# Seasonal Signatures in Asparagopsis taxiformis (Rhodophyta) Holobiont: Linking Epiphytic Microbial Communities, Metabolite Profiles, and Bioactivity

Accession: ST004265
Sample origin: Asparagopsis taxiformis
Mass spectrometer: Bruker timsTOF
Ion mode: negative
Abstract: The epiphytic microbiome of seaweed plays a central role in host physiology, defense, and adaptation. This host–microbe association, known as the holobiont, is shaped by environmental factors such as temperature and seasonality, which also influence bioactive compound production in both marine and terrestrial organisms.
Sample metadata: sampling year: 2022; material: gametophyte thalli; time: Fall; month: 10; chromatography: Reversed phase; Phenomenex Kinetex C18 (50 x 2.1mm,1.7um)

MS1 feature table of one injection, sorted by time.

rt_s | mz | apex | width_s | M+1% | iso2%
13 | 260.8925 | 1.3e3 | 11 | - | -
14 | 162.9602 | 1.4e3 | 9 | - | -
30 | 216.9133 | 1.8e3 | 7 | - | -
31 | 270.8263 | 2.7e3 | 18 | - | -
31 | 360.7366 | 2.7e3 | 8 | - | -
33 | 222.8183 | 2.0e3 | 7 | - | -
36 | 327.9056 | 2.4e3 | 11 | - | -
38 | 314.8163 | 2.9e3 | 15 | - | -
38 | 310.8212 | 2.1e3 | 9 | - | -
38 | 330.7226 | 2.0e3 | 11 | - | -
39 | 227.8308 | 1.9e3 | 35 | - | -
41 | 390.6622 | 2.6e3 | 10 | - | -
41 | 388.6635 | 2.3e3 | 10 | - | -
43 | 162.9403 | 2.0e3 | 9 | - | -
44 | 164.9383 | 1.7e3 | 7 | - | -
45 | 378.7082 | 2.2e3 | 12 | - | -
48 | 374.7759 | 1.7e3 | 15 | - | -
48 | 376.7252 | 1.4e3 | 12 | - | -
49 | 299.8756 | 2.0e3 | 26 | - | -
49 | 212.8962 | 1.6e3 | 12 | - | -
50 | 524.6709 | 2.4e3 | 16 | - | -
50 | 396.7583 | 2.0e3 | 20 | - | -
50 | 416.7832 | 2.0e3 | 19 | - | -
51 | 214.8936 | 2.1e3 | 14 | - | -
51 | 421.7389 | 1.4e3 | 10 | - | -
51 | 546.6527 | 1.3e3 | 8 | - | -
52 | 316.7923 | 2.2e3 | 28 | - | -
52 | 576.5889 | 1.6e3 | 14 | - | -
67 | 439.6478 | 2.8e3 | 87 | - | -
77 | 218.0069 | 1.2e3 | 5 | - | -
80 | 174.9927 | 2.5e3 | 99 | - | -
90 | 332.8176 | 1.4e3 | 25 | - | -
94 | 112.9858 | 1.7e3 | 32 | - | -
95 | 156.9434 | 1.5e3 | 48 | - | -
97 | 218.0071 | 1.4e3 | 21 | - | -
105 | 316.7930 | 1.5e3 | 16 | - | -
105 | 332.8168 | 1.2e3 | 13 | - | -
114 | 446.6407 | 2.9e3 | 87 | - | -
119 | 292.7741 | 1.2e3 | 28 | - | -
123 | 227.8310 | 1.2e3 | 9 | - | -
130 | 254.8178 | 1.4e3 | 19 | - | -
138 | 448.6397 | 2.0e3 | 81 | - | -
161 | 116.9507 | 1.4e3 | 8 | - | -
171 | 306.8976 | 1.7e3 | 11 | - | -
177 | 116.9507 | 1.4e3 | 12 | - | -
192 | 388.8359 | 1.5e3 | 6 | - | -
195 | 235.9058 | 1.4e3 | 15 | - | -
200 | 116.9507 | 1.4e3 | 32 | - | -
205 | 388.8359 | 1.5e3 | 19 | - | -
207 | 204.9133 | 1.1e3 | 10 | - | -
211 | 346.8467 | 1.6e3 | 81 | - | -
212 | 330.7213 | 1.6e3 | 19 | - | -
213 | 264.9259 | 1.4e3 | 25 | - | -
214 | 326.7257 | 2.3e3 | 47 | - | -
216 | 328.7236 | 2.8e3 | 41 | - | -
217 | 158.8451 | 1.2e3 | 10 | - | -
219 | 148.9463 | 2.2e3 | 38 | - | -
222 | 144.9757 | 2.5e3 | 113 | - | -
225 | 350.8705 | 1.2e3 | 11 | - | -
226 | 235.9058 | 1.4e3 | 28 | - | -
228 | 116.9506 | 1.6e3 | 21 | - | -
238 | 372.8232 | 1.8e3 | 28 | - | -
238 | 270.9425 | 1.3e3 | 17 | - | -
242 | 288.8876 | 2.8e3 | 146 | - | -
242 | 264.9084 | 1.2e3 | 6 | - | -
243 | 224.9162 | 1.2e3 | 15 | - | -
247 | 500.8158 | 1.7e3 | 98 | - | -
248 | 244.9060 | 1.3e3 | 22 | - | -
251 | 162.8411 | 1.1e3 | 12 | - | -
254 | 291.8964 | 1.6e3 | 39 | - | -
257 | 156.9433 | 2.1e3 | 199 | - | -
257 | 434.8448 | 2.0e3 | 177 | - | -
258 | 204.9711 | 1.4e3 | 21 | - | -
261 | 264.9264 | 1.2e3 | 7 | - | -
261 | 166.9574 | 1.2e3 | 11 | - | -
263 | 262.9078 | 1.4e3 | 108 | - | -
263 | 346.8477 | 1.1e3 | 8 | - | -
264 | 158.8453 | 1.6e3 | 41 | - | -
266 | 197.1547 | 2.6e3 | 12 | - | -
266 | 254.7499 | 2.1e3 | 96 | - | -
266 | 241.1448 | 1.4e3 | 4 | - | -
269 | 160.8432 | 3.0e3 | 97 | - | -
269 | 306.8979 | 1.7e3 | 116 | - | -
270 | 270.9433 | 1.4e3 | 11 | - | -
273 | 374.6713 | 1.3e3 | 27 | - | -
274 | 184.8232 | 2.1e3 | 63 | - | -
274 | 372.6731 | 1.7e3 | 38 | - | -
275 | 438.7312 | 1.3e3 | 5 | - | -
276 | 143.0352 | 2.3e3 | 47 | - | -
276 | 162.8412 | 1.3e3 | 24 | - | -
278 | 248.7560 | 2.4e3 | 112 | - | -
278 | 498.5699 | 2.2e3 | 31 | - | -
278 | 402.6666 | 1.3e3 | 24 | - | -
279 | 496.5719 | 1.5e3 | 15 | - | -
280 | 286.7402 | 2.3e3 | 43 | - | -
281 | 400.6681 | 1.9e3 | 39 | - | -
282 | 312.8234 | 2.4e3 | 39 | - | -
283 | 520.6567 | 1.3e3 | 5 | - | -
283 | 204.9711 | 1.2e3 | 7 | - | -
284 | 246.9289 | 1.4e3 | 25 | - | -
